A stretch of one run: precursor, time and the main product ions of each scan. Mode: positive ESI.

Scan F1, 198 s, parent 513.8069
211.169 = 1.00
135.117 = 0.35
193.155 = 0.30
505.299 = 0.26
133.084 = 0.19
505.789 = 0.12
512.193 = 0.12
89.062 = 0.11
109.103 = 0.11
276.146 = 0.10

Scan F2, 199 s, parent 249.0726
129.052 = 1.00
249.070 = 0.53
226.056 = 0.43
151.037 = 0.34
207.144 = 0.32
197.016 = 0.29
211.028 = 0.29
228.060 = 0.29
238.072 = 0.28
195.002 = 0.27

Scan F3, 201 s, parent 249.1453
249.147 = 1.00
140.034 = 0.05
215.025 = 0.04
109.062 = 0.03
173.112 = 0.03
107.047 = 0.03
171.074 = 0.03
137.050 = 0.03
247.179 = 0.03
149.060 = 0.02

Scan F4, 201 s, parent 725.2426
725.242 = 1.00
721.893 = 0.46
722.385 = 0.35
473.225 = 0.33
721.402 = 0.33
181.049 = 0.17
180.100 = 0.14
628.341 = 0.12
723.399 = 0.11
337.103 = 0.11

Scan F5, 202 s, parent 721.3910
721.383 = 1.00
181.047 = 0.75
472.205 = 0.63
718.386 = 0.44
718.904 = 0.36
710.403 = 0.34
473.215 = 0.29
719.379 = 0.26
719.418 = 0.25
474.215 = 0.20

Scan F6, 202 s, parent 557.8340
557.838 = 1.00
549.824 = 0.54
133.086 = 0.53
166.089 = 0.52
89.059 = 0.51
259.090 = 0.45
277.097 = 0.38
87.045 = 0.38
549.307 = 0.36
177.112 = 0.31

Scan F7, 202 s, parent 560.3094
560.308 = 1.00
558.340 = 0.16
557.829 = 0.11
337.102 = 0.10
89.060 = 0.09
177.111 = 0.08
558.265 = 0.08
549.828 = 0.07
188.108 = 0.05
557.259 = 0.05

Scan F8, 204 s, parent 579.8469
579.840 = 1.00
267.155 = 0.58
569.359 = 0.46
89.062 = 0.37
571.832 = 0.37
337.102 = 0.34
577.324 = 0.31
177.112 = 0.31
340.127 = 0.30
263.122 = 0.25

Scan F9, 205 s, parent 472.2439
180.100 = 1.00
345.144 = 0.40
303.170 = 0.37
472.244 = 0.32
168.065 = 0.24
347.159 = 0.19
293.148 = 0.11
249.147 = 0.11
216.059 = 0.11
332.155 = 0.10

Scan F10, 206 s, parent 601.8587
601.861 = 1.00
133.085 = 0.62
593.844 = 0.30
177.113 = 0.28
593.347 = 0.26
188.102 = 0.23
337.103 = 0.18
373.132 = 0.16
598.373 = 0.14
167.072 = 0.13

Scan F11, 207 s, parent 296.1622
124.075 = 1.00
125.082 = 0.89
296.160 = 0.75
211.123 = 0.26
110.058 = 0.22
164.069 = 0.20
195.094 = 0.19
83.085 = 0.14
126.090 = 0.14
286.169 = 0.13

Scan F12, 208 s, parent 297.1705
297.168 = 1.00
126.091 = 0.87
285.160 = 0.58
125.082 = 0.54
211.122 = 0.53
124.075 = 0.46
83.086 = 0.32
212.129 = 0.22
210.119 = 0.21
197.106 = 0.20

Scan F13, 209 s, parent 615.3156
615.319 = 1.00
613.291 = 0.21
365.149 = 0.21
490.234 = 0.19
491.233 = 0.14
89.060 = 0.12
366.150 = 0.12
133.087 = 0.12
202.087 = 0.11
210.120 = 0.08

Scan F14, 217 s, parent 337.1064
337.104 = 1.00
335.185 = 0.11
335.136 = 0.01
264.121 = 0.01
123.116 = 0.01

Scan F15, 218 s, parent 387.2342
387.237 = 1.00
385.218 = 0.20
195.060 = 0.18
219.097 = 0.13
189.115 = 0.12
221.143 = 0.11
149.058 = 0.10
369.264 = 0.10
367.217 = 0.09
230.119 = 0.09

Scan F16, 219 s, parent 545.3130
337.106 = 1.00
545.309 = 0.25
421.235 = 0.24
507.499 = 0.19
233.078 = 0.13
498.972 = 0.11
422.244 = 0.10
451.503 = 0.10
338.099 = 0.09
227.123 = 0.09

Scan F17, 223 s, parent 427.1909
425.211 = 1.00
427.194 = 0.56
425.263 = 0.28
337.260 = 0.16
425.117 = 0.13
281.123 = 0.12
409.108 = 0.12
300.146 = 0.11
123.058 = 0.11
213.043 = 0.10

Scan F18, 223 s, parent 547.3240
337.105 = 1.00
545.308 = 0.14
338.105 = 0.13
547.324 = 0.11
298.162 = 0.09
335.182 = 0.08
537.004 = 0.07
233.064 = 0.07
545.265 = 0.07
239.154 = 0.06

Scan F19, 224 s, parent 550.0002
337.106 = 1.00
181.047 = 0.29
233.075 = 0.27
89.062 = 0.17
133.088 = 0.14
338.106 = 0.11
528.004 = 0.09
186.119 = 0.09
475.256 = 0.08
237.148 = 0.08

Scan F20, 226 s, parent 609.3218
303.169 = 1.00
180.101 = 0.82
304.176 = 0.34
609.325 = 0.34
337.107 = 0.18
301.155 = 0.16
484.243 = 0.14
607.321 = 0.14
317.145 = 0.13
358.185 = 0.12

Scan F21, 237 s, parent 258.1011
258.102 = 1.00
215.020 = 0.48
197.011 = 0.35
164.078 = 0.29
197.083 = 0.23
163.076 = 0.22
105.032 = 0.15
206.089 = 0.12
179.004 = 0.10
117.092 = 0.09

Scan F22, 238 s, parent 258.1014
258.101 = 1.00
215.022 = 0.57
197.013 = 0.37
163.076 = 0.33
179.003 = 0.20
164.079 = 0.19
105.033 = 0.19
197.084 = 0.14
206.088 = 0.13
240.131 = 0.09

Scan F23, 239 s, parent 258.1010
258.100 = 1.00
215.021 = 0.60
163.074 = 0.44
197.013 = 0.43
164.077 = 0.26
206.086 = 0.25
197.079 = 0.21
117.094 = 0.16
240.131 = 0.14
198.090 = 0.13

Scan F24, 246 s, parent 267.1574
267.156 = 1.00
217.092 = 0.09
219.140 = 0.08
205.080 = 0.07
209.083 = 0.07
111.114 = 0.07
154.942 = 0.07
248.153 = 0.07
185.044 = 0.06
242.048 = 0.06

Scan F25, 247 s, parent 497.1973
259.093 = 1.00
497.200 = 0.55
261.110 = 0.30
260.100 = 0.17
437.173 = 0.17
495.330 = 0.09
259.030 = 0.07
399.328 = 0.07
494.291 = 0.06
117.068 = 0.06

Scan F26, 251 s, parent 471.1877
471.190 = 1.00
245.068 = 0.23
301.095 = 0.16
263.076 = 0.14
319.104 = 0.12
165.090 = 0.08
227.060 = 0.08
261.118 = 0.08
189.038 = 0.07
246.073 = 0.06

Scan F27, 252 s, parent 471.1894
471.193 = 1.00
245.071 = 0.27
301.097 = 0.26
263.083 = 0.22
227.131 = 0.21
261.106 = 0.19
435.278 = 0.19
257.191 = 0.17
245.150 = 0.16
151.112 = 0.13

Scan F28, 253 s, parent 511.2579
511.255 = 1.00
365.140 = 0.18
153.054 = 0.16
473.262 = 0.15
509.288 = 0.14
428.241 = 0.13
222.167 = 0.12
317.107 = 0.12
193.126 = 0.11
452.654 = 0.11

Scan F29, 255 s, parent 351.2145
351.211 = 1.00
349.200 = 0.09
286.174 = 0.07
308.948 = 0.07
118.077 = 0.07
285.112 = 0.06
256.828 = 0.06
159.119 = 0.05
302.162 = 0.05
121.102 = 0.05

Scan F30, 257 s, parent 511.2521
511.252 = 1.00
509.290 = 0.17
509.319 = 0.14
143.114 = 0.12
121.100 = 0.11
164.105 = 0.11
509.186 = 0.11
508.274 = 0.11
332.326 = 0.10
175.114 = 0.10

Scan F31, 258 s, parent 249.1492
163.030 = 1.00
246.116 = 0.98
201.104 = 0.90
149.059 = 0.82
171.027 = 0.82
232.032 = 0.82
223.034 = 0.67
180.037 = 0.65
213.131 = 0.62
204.837 = 0.60

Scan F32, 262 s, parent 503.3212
503.315 = 1.00
473.105 = 0.21
271.165 = 0.18
439.243 = 0.18
311.128 = 0.16
394.123 = 0.15
501.298 = 0.15
501.330 = 0.15
501.250 = 0.14
190.127 = 0.14

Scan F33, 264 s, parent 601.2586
299.138 = 1.00
365.135 = 0.26
300.145 = 0.21
599.296 = 0.19
303.139 = 0.16
601.264 = 0.16
301.151 = 0.14
284.135 = 0.10
211.121 = 0.09
583.289 = 0.09

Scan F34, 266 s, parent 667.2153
353.098 = 1.00
337.104 = 0.61
354.106 = 0.14
338.109 = 0.13
355.107 = 0.07
339.109 = 0.03
149.037 = 0.02
365.182 = 0.02
210.064 = 0.02
351.253 = 0.02

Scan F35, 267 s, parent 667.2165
353.098 = 1.00
337.104 = 0.46
354.102 = 0.22
338.105 = 0.11
353.230 = 0.03
355.110 = 0.02
338.173 = 0.02
268.912 = 0.02
332.180 = 0.02
609.243 = 0.02

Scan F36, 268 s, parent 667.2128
353.098 = 1.00
337.104 = 0.56
354.102 = 0.24
338.108 = 0.16
355.105 = 0.04
269.137 = 0.03
353.040 = 0.03
365.145 = 0.03
399.119 = 0.02
528.676 = 0.02

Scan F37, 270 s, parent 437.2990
435.269 = 1.00
437.299 = 0.42
267.200 = 0.28
149.062 = 0.21
343.194 = 0.15
285.058 = 0.14
258.183 = 0.11
399.251 = 0.10
101.058 = 0.10
340.229 = 0.10

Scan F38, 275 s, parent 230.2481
230.246 = 1.00
128.063 = 0.10
163.013 = 0.10
193.044 = 0.08
142.080 = 0.08
148.030 = 0.07
221.035 = 0.07
151.096 = 0.06
165.108 = 0.06
212.236 = 0.06

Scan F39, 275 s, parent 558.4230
558.424 = 1.00
175.132 = 0.69
233.173 = 0.37
117.090 = 0.34
542.392 = 0.33
541.406 = 0.30
143.111 = 0.26
261.111 = 0.24
543.327 = 0.23
197.096 = 0.20

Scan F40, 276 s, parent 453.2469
453.250 = 1.00
414.295 = 0.15
451.269 = 0.11
137.063 = 0.09
247.126 = 0.09
153.084 = 0.09
415.306 = 0.08
227.126 = 0.08
451.143 = 0.08
280.764 = 0.06

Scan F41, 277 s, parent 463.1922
463.194 = 1.00
245.135 = 0.12
347.120 = 0.08
461.256 = 0.07
243.099 = 0.06
317.170 = 0.06
112.114 = 0.05
125.095 = 0.05
175.121 = 0.05
219.062 = 0.05

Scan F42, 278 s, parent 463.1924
463.196 = 1.00
347.112 = 0.09
461.256 = 0.04
123.043 = 0.03
281.123 = 0.03
337.111 = 0.03
352.234 = 0.03
417.304 = 0.03
271.164 = 0.03
376.202 = 0.03

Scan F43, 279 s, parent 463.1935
463.193 = 1.00
461.251 = 0.11
347.106 = 0.10
233.081 = 0.07
404.097 = 0.06
461.296 = 0.06
271.141 = 0.05
104.975 = 0.05
349.099 = 0.05
444.295 = 0.05

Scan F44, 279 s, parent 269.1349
269.139 = 1.00
181.048 = 0.22
267.159 = 0.15
113.097 = 0.14
175.054 = 0.12
257.729 = 0.11
229.110 = 0.10
245.050 = 0.10
174.138 = 0.10
135.103 = 0.09

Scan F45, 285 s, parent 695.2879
695.293 = 1.00
635.272 = 0.31
169.099 = 0.25
575.244 = 0.21
337.098 = 0.17
170.106 = 0.13
131.087 = 0.12
267.183 = 0.09
435.209 = 0.09
580.076 = 0.09

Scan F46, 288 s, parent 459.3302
459.326 = 1.00
457.306 = 0.18
142.949 = 0.15
233.071 = 0.12
423.255 = 0.11
109.091 = 0.10
204.096 = 0.10
292.812 = 0.10
416.688 = 0.10
135.083 = 0.10

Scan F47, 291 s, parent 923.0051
923.016 = 1.00
789.990 = 0.56
677.975 = 0.43
565.962 = 0.23
247.932 = 0.22
321.929 = 0.11
545.958 = 0.10
453.952 = 0.10
790.993 = 0.10
250.911 = 0.07

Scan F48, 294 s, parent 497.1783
497.181 = 1.00
257.152 = 0.07
441.295 = 0.06
233.078 = 0.06
203.933 = 0.05
337.105 = 0.05
261.106 = 0.05
317.244 = 0.05
431.264 = 0.05
495.285 = 0.05

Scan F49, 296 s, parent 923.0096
923.012 = 1.00
789.989 = 0.56
677.977 = 0.39
565.960 = 0.22
247.932 = 0.22
321.929 = 0.16
790.991 = 0.10
453.949 = 0.09
678.975 = 0.08
563.969 = 0.07

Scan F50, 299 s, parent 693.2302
337.106 = 1.00
338.108 = 0.21
379.111 = 0.16
337.228 = 0.10
461.174 = 0.10
333.220 = 0.09
205.160 = 0.09
595.236 = 0.08
365.087 = 0.08
484.358 = 0.08

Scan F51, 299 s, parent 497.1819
497.179 = 1.00
277.066 = 0.12
233.078 = 0.06
495.260 = 0.05
239.160 = 0.05
135.082 = 0.04
95.083 = 0.04
315.179 = 0.04
481.352 = 0.04
441.297 = 0.04

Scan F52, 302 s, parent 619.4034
619.406 = 1.00
337.106 = 0.16
599.328 = 0.12
617.330 = 0.12
573.090 = 0.11
485.406 = 0.10
600.348 = 0.09
309.169 = 0.09
104.073 = 0.09
365.140 = 0.08

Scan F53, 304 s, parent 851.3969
437.193 = 1.00
808.002 = 0.32
438.198 = 0.24
809.004 = 0.07
675.979 = 0.06
439.204 = 0.06
313.144 = 0.03
807.917 = 0.03
543.960 = 0.03
320.907 = 0.03

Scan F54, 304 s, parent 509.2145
509.211 = 1.00
507.291 = 0.22
507.331 = 0.15
371.214 = 0.09
381.165 = 0.09
81.072 = 0.08
491.318 = 0.08
161.093 = 0.08
123.950 = 0.08
473.150 = 0.07

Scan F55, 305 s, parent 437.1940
437.197 = 1.00
435.273 = 0.27
371.210 = 0.07
434.254 = 0.06
421.301 = 0.06
341.679 = 0.06
147.045 = 0.05
419.319 = 0.05
237.091 = 0.05
134.066 = 0.05

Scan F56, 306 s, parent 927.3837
923.018 = 1.00
927.383 = 0.50
924.015 = 0.34
790.993 = 0.15
867.358 = 0.13
678.977 = 0.11
247.933 = 0.09
925.015 = 0.08
807.345 = 0.08
868.368 = 0.06

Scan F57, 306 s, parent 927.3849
923.012 = 1.00
927.385 = 0.59
924.016 = 0.33
867.370 = 0.12
790.987 = 0.08
321.928 = 0.06
868.355 = 0.06
807.333 = 0.05
678.979 = 0.05
365.211 = 0.05

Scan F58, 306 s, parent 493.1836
493.185 = 1.00
491.302 = 0.18
165.093 = 0.16
455.313 = 0.14
491.332 = 0.13
491.219 = 0.11
414.077 = 0.10
459.323 = 0.10
255.205 = 0.09
431.220 = 0.09

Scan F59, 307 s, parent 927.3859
923.014 = 1.00
927.382 = 0.84
924.017 = 0.34
867.366 = 0.13
925.017 = 0.09
807.346 = 0.08
677.972 = 0.07
868.363 = 0.06
790.998 = 0.05
922.027 = 0.05

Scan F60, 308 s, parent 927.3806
927.385 = 1.00
923.014 = 0.99
924.017 = 0.58
867.360 = 0.23
247.934 = 0.11
868.371 = 0.10
305.191 = 0.07
807.341 = 0.07
365.208 = 0.06
791.003 = 0.06

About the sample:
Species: Homo sapiens
Mass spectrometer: maXis
Preparation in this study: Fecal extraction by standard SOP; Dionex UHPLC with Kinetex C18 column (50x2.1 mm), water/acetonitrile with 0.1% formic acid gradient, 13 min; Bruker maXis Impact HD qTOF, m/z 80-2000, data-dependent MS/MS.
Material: feces
Project: Danone fermentation study
Keywords: fecal, fermentation, fermented foods
